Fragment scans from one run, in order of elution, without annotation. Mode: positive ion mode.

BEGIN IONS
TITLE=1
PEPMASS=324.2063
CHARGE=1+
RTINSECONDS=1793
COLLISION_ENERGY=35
212.0369 2
268.2075 100
END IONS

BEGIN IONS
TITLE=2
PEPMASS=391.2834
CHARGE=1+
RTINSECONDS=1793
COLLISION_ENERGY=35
148.9251 100
149.9864 69
166.9686 54
259.0883 32
262.0533 19
267.7341 20
278.8656 22
279.9957 40
341.1020 21
342.3745 22
379.3863 23
380.1087 21
383.2925 20
386.0951 17
END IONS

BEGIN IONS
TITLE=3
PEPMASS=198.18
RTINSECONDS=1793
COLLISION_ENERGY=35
71.0943 45
78.8884 100
81.0708 59
85.0242 75
94.9904 42
100.0715 49
106.9666 79
114.0872 63
127.9925 47
141.8829 28
156.9868 36
163.0733 88
168.1293 20
180.0408 100
END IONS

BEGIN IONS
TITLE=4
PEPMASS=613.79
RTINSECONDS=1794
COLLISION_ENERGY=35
312.8928 64
442.8869 32
448.0294 7
463.5569 30
492.6757 34
498.5361 17
507.4909 48
524.0054 22
556.5220 22
578.4852 18
581.9037 100
595.2646 46
596.0918 69
597.1823 22
END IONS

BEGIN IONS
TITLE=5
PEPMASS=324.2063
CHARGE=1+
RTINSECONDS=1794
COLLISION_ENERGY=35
162.9036 2
253.1691 2
268.1732 27
269.2014 100
270.9787 4
288.8433 22
307.2105 3
END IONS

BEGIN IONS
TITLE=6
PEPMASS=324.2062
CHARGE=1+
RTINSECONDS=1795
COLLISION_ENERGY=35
268.1451 100
END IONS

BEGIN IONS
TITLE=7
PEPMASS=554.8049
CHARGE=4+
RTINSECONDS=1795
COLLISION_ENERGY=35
526.6494 30
582.9352 92
583.6485 55
620.6582 100
658.5677 60
1895.8383 35
1929.2572 33
1933.8835 85
1959.3048 89
1962.6360 31
1968.3839 46
1979.2034 66
1988.4320 30
1989.6750 45
END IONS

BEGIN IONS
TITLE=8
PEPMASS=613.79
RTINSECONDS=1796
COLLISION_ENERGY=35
343.1560 33
415.0403 53
454.2974 47
458.3842 15
483.7787 29
503.1456 33
515.7972 14
523.2934 23
576.1547 85
588.5176 100
596.4429 32
601.0634 26
END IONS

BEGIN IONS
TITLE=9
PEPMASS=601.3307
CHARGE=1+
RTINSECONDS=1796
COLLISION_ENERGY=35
213.0631 11
310.3819 3
407.3284 100
503.1550 3
504.3629 7
527.9897 11
562.4802 9
END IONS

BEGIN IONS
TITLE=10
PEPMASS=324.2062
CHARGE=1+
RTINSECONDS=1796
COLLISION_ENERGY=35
162.7984 2
253.2886 3
268.1942 22
269.1576 100
288.7697 13
307.3490 3
END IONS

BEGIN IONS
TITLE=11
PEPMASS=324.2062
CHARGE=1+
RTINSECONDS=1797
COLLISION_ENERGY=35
212.1054 3
268.2484 100
END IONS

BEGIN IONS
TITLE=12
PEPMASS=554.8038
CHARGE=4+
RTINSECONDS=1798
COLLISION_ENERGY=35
507.1288 18
526.6430 100
583.1695 98
583.8306 16
620.8220 71
658.7716 69
1812.7605 25
1841.0077 16
1946.9579 26
1949.3983 26
1977.4073 51
1981.1212 16
1982.0675 29
1996.5667 69
END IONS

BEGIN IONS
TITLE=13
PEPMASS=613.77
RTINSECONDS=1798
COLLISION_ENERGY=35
181.0834 22
355.2261 8
496.4866 12
505.8477 55
512.3798 44
521.8223 11
553.4503 9
559.1662 41
567.7921 52
581.5903 100
586.6210 22
591.8554 66
594.9430 16
595.9847 19
END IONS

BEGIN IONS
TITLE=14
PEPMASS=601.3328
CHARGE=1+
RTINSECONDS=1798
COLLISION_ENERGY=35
310.0394 4
407.3082 100
481.1899 4
524.6883 4
547.4218 3
564.9913 4
570.5264 2
583.2996 5
591.7881 2
END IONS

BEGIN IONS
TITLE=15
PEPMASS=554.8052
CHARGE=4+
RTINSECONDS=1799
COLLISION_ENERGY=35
432.0084 14
526.5659 79
583.0171 82
620.7736 95
658.7382 100
1797.2771 12
1889.8434 49
1895.3409 13
1915.1146 32
1947.0643 14
1972.1512 21
1986.9303 18
1997.2527 25
1999.8464 12
END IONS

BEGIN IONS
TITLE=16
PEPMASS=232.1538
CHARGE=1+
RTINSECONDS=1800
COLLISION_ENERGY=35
84.9464 45
172.9325 100
191.0268 6
END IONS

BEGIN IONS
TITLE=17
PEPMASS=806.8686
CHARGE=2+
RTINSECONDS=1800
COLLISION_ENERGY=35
354.1269 39
517.4025 17
535.4347 34
565.7938 34
623.1734 18
678.2647 22
745.6309 100
746.5794 21
776.5449 22
798.2171 64
856.6777 25
1043.5823 28
1466.6444 31
1468.7921 19
END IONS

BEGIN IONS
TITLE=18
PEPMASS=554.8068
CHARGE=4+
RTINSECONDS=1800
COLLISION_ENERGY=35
507.0003 18
526.6675 57
582.9965 100
583.6566 15
620.6253 63
621.2474 36
658.7458 97
700.9311 14
1857.9647 28
1891.2098 39
1923.9529 18
1939.8070 46
1941.1394 86
1984.0470 47
END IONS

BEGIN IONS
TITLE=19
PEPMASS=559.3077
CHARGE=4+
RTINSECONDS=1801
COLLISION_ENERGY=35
526.6884 31
551.1054 15
583.1164 85
620.5562 62
658.6821 71
701.5269 93
702.2153 98
1818.1229 46
1918.4445 20
1950.9855 100
1953.6725 23
1982.5143 56
1985.2883 60
1993.9041 24
END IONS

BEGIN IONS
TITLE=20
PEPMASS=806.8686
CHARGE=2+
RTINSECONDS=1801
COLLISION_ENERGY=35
535.5118 24
557.5660 32
594.4575 27
611.2686 47
678.3790 22
699.0408 19
740.4099 40
741.4194 21
745.4957 100
746.5398 28
798.5925 47
799.6240 21
1002.7055 18
1004.2344 17
END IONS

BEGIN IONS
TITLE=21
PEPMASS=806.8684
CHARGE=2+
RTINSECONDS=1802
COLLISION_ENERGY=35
535.2952 26
611.3852 18
678.3191 12
687.0182 12
723.2886 14
727.4600 26
740.2224 43
745.5327 100
746.7596 24
798.4373 36
856.6747 13
873.4753 25
1466.8450 15
1467.8813 11
END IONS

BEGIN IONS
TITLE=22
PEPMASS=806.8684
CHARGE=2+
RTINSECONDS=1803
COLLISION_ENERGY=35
535.4043 22
611.3274 34
687.1750 24
708.8160 26
722.3265 21
729.2300 25
740.3505 70
745.5151 100
746.6772 31
798.7199 66
856.6094 23
873.5512 25
1234.6638 35
1467.1981 24
END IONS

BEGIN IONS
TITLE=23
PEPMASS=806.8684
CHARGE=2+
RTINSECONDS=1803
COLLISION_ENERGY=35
535.5394 28
611.2631 22
678.7847 29
723.2610 18
740.2868 36
741.3254 27
745.5767 77
746.5623 38
798.7777 100
799.5938 34
856.6136 30
857.5956 20
873.5493 20
1467.7173 19
END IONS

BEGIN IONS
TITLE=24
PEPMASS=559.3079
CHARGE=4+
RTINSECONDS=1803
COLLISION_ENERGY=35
526.4634 10
549.9034 6
550.9955 10
582.9667 30
620.7914 37
658.6159 21
701.7871 100
1869.4186 23
1940.8480 28
1979.5852 26
1989.3873 23
1993.0194 43
1994.0287 36
1997.8888 7
END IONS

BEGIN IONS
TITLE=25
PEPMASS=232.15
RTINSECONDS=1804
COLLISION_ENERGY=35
84.8692 17
173.0247 100
190.9240 7
214.1842 6
END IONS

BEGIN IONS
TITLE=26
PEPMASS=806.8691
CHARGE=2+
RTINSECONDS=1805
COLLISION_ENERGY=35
535.3710 21
611.5489 21
678.0709 22
723.2269 22
727.5142 24
728.4681 21
740.4498 60
745.4912 100
746.5235 35
790.0577 33
798.2328 52
799.0621 26
856.6359 30
873.5694 23
END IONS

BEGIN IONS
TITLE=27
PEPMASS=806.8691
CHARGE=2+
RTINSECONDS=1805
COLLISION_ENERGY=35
535.4691 37
623.3491 20
727.6193 25
740.3646 68
741.5010 18
745.4688 100
746.5728 43
789.7372 36
798.3667 81
799.1834 37
856.5838 22
873.5703 30
1234.6398 24
1466.6923 29
END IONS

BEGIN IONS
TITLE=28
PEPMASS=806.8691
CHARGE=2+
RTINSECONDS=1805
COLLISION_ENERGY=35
535.4675 21
611.3368 41
723.3107 23
740.3180 57
741.3141 28
745.5302 100
746.5925 32
798.3184 54
799.2897 63
856.5555 19
873.6523 21
1002.6541 19
1466.7581 23
1467.8848 19
END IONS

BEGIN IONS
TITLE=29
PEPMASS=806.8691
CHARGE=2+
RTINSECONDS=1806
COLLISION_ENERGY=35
612.4791 22
679.3688 26
740.4062 51
741.3960 55
742.4017 23
745.5731 64
746.6408 68
747.5164 29
799.2062 100
800.2454 20
857.7212 23
1235.7046 18
1467.5345 17
1468.6710 39
END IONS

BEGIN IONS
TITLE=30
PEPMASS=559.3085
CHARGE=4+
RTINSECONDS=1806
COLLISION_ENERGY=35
582.8032 36
620.6646 27
658.6244 22
701.8484 100
1874.6832 57
1896.4447 23
1965.3429 22
1971.0110 22
1971.8015 21
1974.3928 20
1981.9465 84
1996.4880 60
1998.3621 34
1999.3254 49
END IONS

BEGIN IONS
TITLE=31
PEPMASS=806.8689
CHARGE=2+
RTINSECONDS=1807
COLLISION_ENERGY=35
535.4327 31
611.3187 37
678.3062 22
728.4976 22
740.3661 60
745.5464 100
746.4761 54
789.9605 41
798.2565 66
798.8944 56
799.5045 27
1002.5104 21
1235.0587 21
1466.8358 33
END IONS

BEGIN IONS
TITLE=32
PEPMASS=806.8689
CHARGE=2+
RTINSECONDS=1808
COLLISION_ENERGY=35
535.4575 30
611.3757 35
679.2318 64
687.6103 41
740.3879 40
741.3801 53
745.5312 76
746.5154 79
747.5987 46
790.3600 36
798.8821 100
857.0707 22
874.6742 25
1468.6831 23
END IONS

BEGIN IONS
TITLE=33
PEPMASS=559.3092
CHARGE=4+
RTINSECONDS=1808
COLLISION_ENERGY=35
551.0656 13
582.9658 36
620.8205 49
658.6865 38
659.3562 10
701.7914 100
702.7661 10
1952.6409 25
1954.4391 13
1971.1075 20
1973.2102 39
1979.5780 19
1984.1028 24
1993.0468 64
END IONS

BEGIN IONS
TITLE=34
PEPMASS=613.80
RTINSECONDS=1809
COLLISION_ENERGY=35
181.2194 5
257.2439 13
298.0866 19
299.3173 21
433.8203 17
453.1384 11
454.1122 11
476.0483 8
492.4682 68
524.3101 23
557.3446 18
575.7475 25
581.7886 100
595.7733 18
END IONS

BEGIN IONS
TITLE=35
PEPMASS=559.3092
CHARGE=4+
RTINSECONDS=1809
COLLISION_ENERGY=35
526.4728 7
620.8047 14
658.6193 21
701.9594 35
1875.4368 59
1908.0004 7
1934.1604 10
1955.9454 20
1970.5627 12
1971.5272 28
1985.7963 7
1991.1448 14
1992.3767 100
1996.6232 39
END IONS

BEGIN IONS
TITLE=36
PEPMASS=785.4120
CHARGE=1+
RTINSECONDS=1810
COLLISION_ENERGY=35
313.1938 13
368.1854 12
439.3356 26
481.1931 15
506.9266 12
524.4982 33
534.4169 22
552.4138 86
567.4044 11
662.6700 33
680.3700 100
763.9438 10
767.4178 23
768.2756 12
END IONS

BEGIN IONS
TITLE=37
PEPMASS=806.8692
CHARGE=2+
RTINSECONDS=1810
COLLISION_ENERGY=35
517.3140 21
535.5728 21
537.4751 36
706.2237 21
724.4025 27
729.6733 22
740.1592 21
745.5316 37
746.6202 64
747.4786 33
799.1632 100
858.7608 25
873.7377 24
1468.7535 41
END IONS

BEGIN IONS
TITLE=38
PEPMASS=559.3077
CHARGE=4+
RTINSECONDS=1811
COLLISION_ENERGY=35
526.5318 15
550.8575 18
583.1708 31
596.4619 9
620.7588 46
658.6468 34
701.7222 100
1808.4656 13
1970.0548 14
1981.2631 26
1986.2010 55
1986.8523 13
1993.2976 27
1995.7626 19
END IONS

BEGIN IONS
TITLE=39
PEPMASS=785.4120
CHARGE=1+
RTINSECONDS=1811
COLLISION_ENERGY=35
438.1078 29
440.1101 26
482.3759 25
525.5014 35
551.5804 33
552.2492 52
553.3535 98
639.5511 35
662.9556 30
680.4145 76
681.2932 100
768.5743 70
769.6231 29
773.6179 23
END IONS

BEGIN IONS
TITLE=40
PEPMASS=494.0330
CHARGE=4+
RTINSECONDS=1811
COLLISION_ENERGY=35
228.2328 3
437.3121 13
465.7099 18
549.8938 15
550.6232 5
583.0369 100
583.9196 5
1855.4225 4
1912.1835 4
1935.7206 4
1937.3196 15
1948.1656 7
1953.7198 5
1963.7623 39
END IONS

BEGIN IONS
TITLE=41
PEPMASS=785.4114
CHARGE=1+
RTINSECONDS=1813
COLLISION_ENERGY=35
297.2397 10
368.4084 10
411.3930 8
439.3482 45
479.3063 10
481.4814 14
524.3743 23
550.3341 14
552.2444 87
567.3580 9
662.3873 19
680.4962 100
767.4881 33
776.0319 8
END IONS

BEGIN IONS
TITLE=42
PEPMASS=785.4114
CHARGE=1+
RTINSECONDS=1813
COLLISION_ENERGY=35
369.2430 12
439.6719 22
453.4713 13
456.4941 13
481.3490 14
524.5261 14
535.5909 12
552.6330 62
553.4613 100
680.2072 32
681.3391 85
751.6795 22
768.5345 40
769.4654 14
END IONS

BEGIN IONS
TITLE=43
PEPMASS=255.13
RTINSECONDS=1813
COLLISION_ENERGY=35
219.0825 2
237.0660 100
END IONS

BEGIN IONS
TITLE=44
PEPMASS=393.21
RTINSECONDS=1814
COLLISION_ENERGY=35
216.1200 2
259.0820 3
263.1462 2
335.2451 4
343.9539 4
352.1538 3
368.2961 2
375.0280 4
384.3542 100
END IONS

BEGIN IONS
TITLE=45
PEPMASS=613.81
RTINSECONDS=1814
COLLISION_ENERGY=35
567.0625 56
581.4931 100
605.7515 9
END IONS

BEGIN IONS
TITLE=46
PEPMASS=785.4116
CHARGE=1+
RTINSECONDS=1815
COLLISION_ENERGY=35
368.2098 9
439.2800 33
524.4054 21
534.4205 22
546.3271 8
550.2070 15
552.3102 91
617.2772 7
652.5363 7
662.4727 10
680.4991 100
698.2675 7
767.3842 34
768.3753 8
END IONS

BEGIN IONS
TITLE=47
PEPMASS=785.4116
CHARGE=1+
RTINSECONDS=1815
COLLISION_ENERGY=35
369.3329 30
439.4811 41
440.3977 22
508.5797 18
525.0648 43
535.2504 55
551.2604 18
552.4785 65
553.4813 100
649.8987 19
663.5184 21
680.4995 40
681.2872 20
768.4549 26
END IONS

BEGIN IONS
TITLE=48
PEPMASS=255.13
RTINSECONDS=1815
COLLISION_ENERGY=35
237.1642 100
END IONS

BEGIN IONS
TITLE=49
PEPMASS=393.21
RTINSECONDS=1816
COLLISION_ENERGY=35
340.6676 9
368.2345 3
384.2582 100
384.8742 5
END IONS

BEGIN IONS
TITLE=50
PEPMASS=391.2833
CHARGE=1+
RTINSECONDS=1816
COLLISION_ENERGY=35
148.8885 100
150.0095 33
167.1164 26
181.1376 8
216.1765 8
260.2263 20
278.7047 23
279.9692 56
302.0473 7
351.0494 10
375.2228 4
END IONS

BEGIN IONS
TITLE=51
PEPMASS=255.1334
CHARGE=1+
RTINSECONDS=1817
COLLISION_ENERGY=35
219.1427 2
237.0523 100
END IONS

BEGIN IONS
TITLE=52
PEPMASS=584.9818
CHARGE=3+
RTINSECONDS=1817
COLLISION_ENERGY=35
487.8937 3
498.2934 5
516.3720 2
537.8062 100
538.5690 4
619.1214 2
694.0384 3
722.0742 4
806.2186 9
END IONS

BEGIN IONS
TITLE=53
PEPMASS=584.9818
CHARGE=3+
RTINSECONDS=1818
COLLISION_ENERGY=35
488.9575 5
537.9647 100
538.9381 6
539.9472 3
567.1137 4
623.1797 2
626.7339 4
722.5165 8
806.4163 4
807.0831 5
END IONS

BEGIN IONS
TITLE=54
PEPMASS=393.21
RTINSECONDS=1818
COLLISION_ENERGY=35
337.2354 2
340.6621 10
368.2496 3
375.3167 4
375.9233 5
384.2455 100
385.1079 8
END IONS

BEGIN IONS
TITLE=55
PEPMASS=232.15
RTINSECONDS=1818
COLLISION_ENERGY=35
84.9051 45
144.0336 2
173.0297 100
190.9387 7
214.0447 3
END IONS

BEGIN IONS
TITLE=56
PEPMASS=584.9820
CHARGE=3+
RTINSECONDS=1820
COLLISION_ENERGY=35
498.0157 8
537.8442 100
565.8395 3
570.5002 2
626.4001 2
722.0112 4
759.4172 3
806.1802 17
END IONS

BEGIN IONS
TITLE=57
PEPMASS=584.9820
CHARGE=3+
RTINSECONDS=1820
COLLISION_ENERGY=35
497.9060 3
533.7707 6
537.8448 100
538.5733 6
573.6089 5
688.5392 3
722.0814 6
759.2441 5
760.6669 3
806.4045 10
END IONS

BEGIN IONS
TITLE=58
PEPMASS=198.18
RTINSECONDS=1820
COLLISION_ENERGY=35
80.9941 22
83.0079 100
93.0934 25
95.0131 19
97.0017 85
100.1084 19
106.9089 17
109.0912 18
113.9609 30
121.0369 25
125.0130 17
156.8791 24
162.9629 31
180.1062 41
END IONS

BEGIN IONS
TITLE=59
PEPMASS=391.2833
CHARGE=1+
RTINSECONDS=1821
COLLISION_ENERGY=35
113.1432 6
148.9266 100
149.9820 46
166.7901 28
168.2064 8
221.2454 6
266.1848 6
280.2278 17
301.9972 11
341.6858 7
350.7886 12
375.1766 6
382.7796 12
386.2275 33
END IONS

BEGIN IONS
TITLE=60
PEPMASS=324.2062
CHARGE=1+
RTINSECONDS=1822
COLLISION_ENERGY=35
212.1240 4
268.1551 100
END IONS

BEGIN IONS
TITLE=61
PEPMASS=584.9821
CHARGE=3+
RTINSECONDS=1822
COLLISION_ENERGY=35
461.0178 3
497.7621 2
498.4019 3
533.3194 5
537.9044 100
538.6839 3
623.4383 2
688.7039 2
722.0529 2
806.0239 6
806.7592 4
END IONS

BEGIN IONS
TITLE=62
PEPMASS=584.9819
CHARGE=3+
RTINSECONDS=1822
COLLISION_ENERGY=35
462.3848 3
498.0750 6
532.1320 3
533.4082 3
537.9193 100
538.9865 2
688.4703 4
722.1420 6
806.1232 18
994.6057 3
1724.0419 2
END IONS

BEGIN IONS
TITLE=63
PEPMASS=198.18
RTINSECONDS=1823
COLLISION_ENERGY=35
68.9211 35
80.9564 21
93.0451 24
94.9889 49
96.9609 100
106.9118 68
111.0310 38
114.1393 35
121.0308 58
128.0103 34
142.0281 31
163.0813 43
180.1122 94
181.0916 23
END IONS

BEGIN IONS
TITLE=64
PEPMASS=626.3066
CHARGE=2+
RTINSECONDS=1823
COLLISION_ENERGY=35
367.3676 13
384.2175 42
431.5274 16
456.4559 9
482.6021 8
512.4095 14
577.2158 17
609.1066 31
611.1599 29
691.2399 16
722.8286 28
740.1157 34
868.4004 100
1078.4871 31
END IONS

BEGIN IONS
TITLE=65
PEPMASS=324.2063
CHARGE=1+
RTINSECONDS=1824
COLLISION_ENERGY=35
212.0548 3
268.1180 100
END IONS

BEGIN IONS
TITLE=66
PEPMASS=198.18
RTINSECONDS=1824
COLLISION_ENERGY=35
80.9255 28
82.9953 32
84.8775 27
94.9215 40
96.8658 100
100.0520 35
107.0315 43
111.0134 27
121.0427 87
124.8624 37
127.9964 33
134.9759 40
163.1456 66
179.9175 81
END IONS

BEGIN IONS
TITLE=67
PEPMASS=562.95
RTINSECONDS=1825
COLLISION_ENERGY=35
327.1516 25
407.4561 16
408.3741 33
465.5648 88
473.1511 31
489.9402 100
495.9315 21
501.7712 11
508.1765 64
524.4910 47
544.9858 24
END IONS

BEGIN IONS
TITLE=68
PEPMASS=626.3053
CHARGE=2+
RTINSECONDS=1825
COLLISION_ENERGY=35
367.5181 25
384.3984 100
512.4194 24
519.9136 23
553.9941 57
577.2728 70
604.3942 24
616.7748 21
646.9771 20
714.7731 29
740.1893 34
868.1428 80
1077.9572 21
1078.6426 25
END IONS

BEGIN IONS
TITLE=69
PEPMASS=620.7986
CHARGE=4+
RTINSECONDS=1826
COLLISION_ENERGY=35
535.5366 13
572.8906 14
608.1560 47
612.2217 64
747.4623 13
1856.8715 14
1945.3964 12
1948.9542 31
1951.5929 43
1952.9841 100
1970.6849 15
1985.1639 14
1987.1896 29
1995.3168 12
END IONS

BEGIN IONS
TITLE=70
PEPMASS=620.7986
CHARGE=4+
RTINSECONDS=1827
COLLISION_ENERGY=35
502.0912 15
535.7690 16
607.9893 32
612.2510 36
1866.3654 17
1914.0328 13
1930.3634 29
1939.6783 100
1940.3723 16
1953.1345 31
1969.4569 63
1982.9940 21
1985.1429 73
1989.9490 15
END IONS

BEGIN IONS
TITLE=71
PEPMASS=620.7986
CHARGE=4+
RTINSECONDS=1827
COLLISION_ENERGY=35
502.1288 12
536.0430 13
608.0767 36
612.3183 100
688.3991 9
689.1887 11
752.7970 9
1925.8512 10
1944.2172 13
1973.5516 15
1975.9138 48
1981.9485 16
1985.4915 19
1999.8401 10
END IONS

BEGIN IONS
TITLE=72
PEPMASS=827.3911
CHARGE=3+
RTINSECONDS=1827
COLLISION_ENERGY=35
1900.1940 10
1918.9485 12
1927.5245 59
1931.5736 21
1941.2834 13
1959.1205 10
1964.4265 22
1965.4689 100
1972.7903 36
1974.5828 21
1992.1166 47
1994.1134 17
1995.5836 27
1996.7545 12
END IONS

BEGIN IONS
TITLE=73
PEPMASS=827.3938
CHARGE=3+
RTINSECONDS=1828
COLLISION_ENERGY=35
1914.8956 4
1959.8019 5
1985.6554 3
1992.4799 3
1997.1803 4
1999.2020 100
END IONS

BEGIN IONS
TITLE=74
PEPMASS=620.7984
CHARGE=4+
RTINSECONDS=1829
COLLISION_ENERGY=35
535.8604 17
608.1216 27
612.3101 56
1826.5743 25
1923.9579 21
1928.4918 56
1943.2455 59
1949.2272 14
1954.5934 14
1957.1917 100
1967.1354 63
1973.9584 25
1979.8856 19
1992.6615 50
END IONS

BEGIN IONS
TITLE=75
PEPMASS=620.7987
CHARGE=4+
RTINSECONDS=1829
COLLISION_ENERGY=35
535.8125 49
607.9327 81
612.1920 64
778.9764 23
1890.3582 20
1937.0925 100
1952.4275 44
1966.3839 29
1968.9784 35
1981.4420 37
1982.7699 25
1988.9713 28
1990.8912 22
1998.3123 82
END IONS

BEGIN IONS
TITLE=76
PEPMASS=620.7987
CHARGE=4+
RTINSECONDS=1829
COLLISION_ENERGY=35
612.3513 100
1897.4620 62
1946.2748 74
1951.4208 41
1956.6820 51
1957.7894 58
1960.7664 60
1979.1105 72
1980.3635 39
1987.9110 39
1990.9094 85
1993.2175 49
1996.3362 38
1997.6793 40
END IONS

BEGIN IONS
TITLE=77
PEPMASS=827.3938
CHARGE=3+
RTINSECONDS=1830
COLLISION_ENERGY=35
815.6920 30
1168.0059 23
1770.4010 67
1796.3123 28
1935.8256 33
1955.9955 25
1964.9911 85
1972.9535 83
1977.4325 71
1978.4652 38
1988.7557 35
1994.9664 100
1995.8308 31
1997.3158 30
END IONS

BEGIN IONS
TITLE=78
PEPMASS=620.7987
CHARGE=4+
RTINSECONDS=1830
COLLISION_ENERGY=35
459.4851 11
535.9883 30
608.2910 45
612.3474 100
740.9639 10
752.6315 12
778.8943 11
1906.0598 11
1958.3143 16
1968.2745 22
1985.5193 45
1994.5902 14
1996.6023 94
1998.7411 15
END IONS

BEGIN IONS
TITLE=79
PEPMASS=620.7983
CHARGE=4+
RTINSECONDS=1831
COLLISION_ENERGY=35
535.7909 26
572.9409 30
608.0438 62
612.3127 100
1922.5746 18
1958.6090 26
1969.0457 43
1970.0348 43
1974.8380 28
1978.0543 73
1980.3436 40
1989.0349 27
1990.2346 27
1995.6652 19
END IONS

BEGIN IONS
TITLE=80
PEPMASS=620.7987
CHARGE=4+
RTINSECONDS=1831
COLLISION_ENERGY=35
502.0392 10
535.7336 13
572.8434 10
607.9280 32
612.3003 35
688.5923 10
778.8520 9
1938.9625 12
1945.1176 28
1961.2521 29
1984.9242 77
1988.6530 11
1991.3505 11
1996.8141 100
END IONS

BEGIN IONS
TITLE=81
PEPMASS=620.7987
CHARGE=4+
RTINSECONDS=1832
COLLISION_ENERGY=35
502.1725 16
535.9153 17
572.8765 24
608.1948 31
612.4428 100
779.0976 21
1895.6637 27
1966.1200 21
1971.4999 48
1983.2053 34
1985.8967 18
1987.5116 30
1995.5109 31
1997.2999 56
END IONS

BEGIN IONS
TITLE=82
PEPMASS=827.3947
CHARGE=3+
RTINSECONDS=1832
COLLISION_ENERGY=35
752.8310 28
816.0287 60
977.6479 43
1167.7605 20
1176.7943 26
1834.4562 26
1935.1647 35
1953.8615 77
1961.8063 71
1963.2032 22
1969.7703 58
1971.5422 100
1974.2112 47
1976.1830 23
END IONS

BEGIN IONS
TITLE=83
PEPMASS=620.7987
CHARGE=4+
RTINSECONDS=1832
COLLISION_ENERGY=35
536.0511 15
572.9285 13
608.1948 24
612.3886 65
1871.0333 41
1896.7356 21
1931.8292 13
1962.5853 38
1980.8932 38
1981.5795 21
1986.2966 32
1987.2814 100
1993.0621 87
1999.3041 29
END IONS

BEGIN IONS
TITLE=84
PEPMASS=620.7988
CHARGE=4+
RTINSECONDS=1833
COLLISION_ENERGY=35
607.9955 17
612.4749 49
779.2741 13
1880.5360 23
1892.5375 40
1922.7889 18
1972.0867 19
1984.9425 18
1987.4979 14
1989.8112 68
1991.1940 100
1995.1324 27
1996.5183 17
1999.5380 26
END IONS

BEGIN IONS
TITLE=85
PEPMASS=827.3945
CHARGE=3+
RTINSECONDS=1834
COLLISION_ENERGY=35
816.1036 9
1774.9670 14
1875.5475 19
1903.0817 57
1935.4396 18
1940.6625 14
1950.3660 53
1954.4210 12
1956.8419 45
1970.4817 77
1973.7755 10
1992.6819 100
1993.8419 73
1997.8757 23
END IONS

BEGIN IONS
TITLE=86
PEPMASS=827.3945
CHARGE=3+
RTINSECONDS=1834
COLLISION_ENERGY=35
815.8573 13
1808.8475 72
1886.2434 100
1893.9918 11
1907.0468 16
1925.5992 11
1944.1276 40
1950.4753 22
1972.1497 12
1977.4226 17
1982.3450 30
1984.0826 22
1988.8351 11
1990.9908 16
END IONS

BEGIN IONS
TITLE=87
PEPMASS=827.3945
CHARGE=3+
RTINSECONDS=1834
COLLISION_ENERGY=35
816.8633 18
1836.7015 39
1895.1974 35
1904.2198 22
1920.9662 25
1926.7137 17
1932.4403 100
1941.4012 80
1943.4280 31
1977.3562 21
1983.9825 53
1986.9104 24
1988.2137 57
1997.2650 31
END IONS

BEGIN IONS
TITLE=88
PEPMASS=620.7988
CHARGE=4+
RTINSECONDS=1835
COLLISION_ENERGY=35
459.5764 14
502.2861 16
535.9563 25
608.2859 34
611.8582 15
612.6765 100
779.3600 15
1841.6350 13
1894.9327 33
1950.5891 17
1978.2961 25
1984.5214 20
1995.6818 79
1999.6569 21
END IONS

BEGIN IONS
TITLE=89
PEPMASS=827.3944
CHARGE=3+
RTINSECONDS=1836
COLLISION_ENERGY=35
816.2618 13
977.3557 15
1837.5271 25
1890.2924 27
1947.9694 18
1974.0031 58
1983.0675 100
1985.6581 14
1987.0768 25
1991.1957 12
1995.3752 17
1996.3059 41
1998.4083 26
1999.1458 17
END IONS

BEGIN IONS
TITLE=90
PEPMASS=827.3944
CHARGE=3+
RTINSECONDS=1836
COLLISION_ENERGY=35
815.9773 13
1930.2683 24
1942.2224 10
1944.6493 11
1947.7610 10
1950.6132 63
1951.8865 28
1958.7018 37
1962.3719 12
1976.0081 14
1980.9802 15
1987.1156 9
1997.4875 100
1998.1165 18
END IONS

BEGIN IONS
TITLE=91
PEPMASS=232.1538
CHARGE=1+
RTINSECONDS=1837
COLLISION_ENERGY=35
70.9478 3
84.9794 69
85.9487 31
108.9119 2
171.1668 9
172.9895 56
174.0744 100
185.2258 6
187.0781 11
191.7833 63
215.0310 23
217.9510 7
END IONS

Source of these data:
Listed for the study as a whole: food metagenome, blank sample
MS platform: LTQ-FT (Thermo Fisher Scientific)
Sample: organism: food metagenome; food: Liquid milk
Project: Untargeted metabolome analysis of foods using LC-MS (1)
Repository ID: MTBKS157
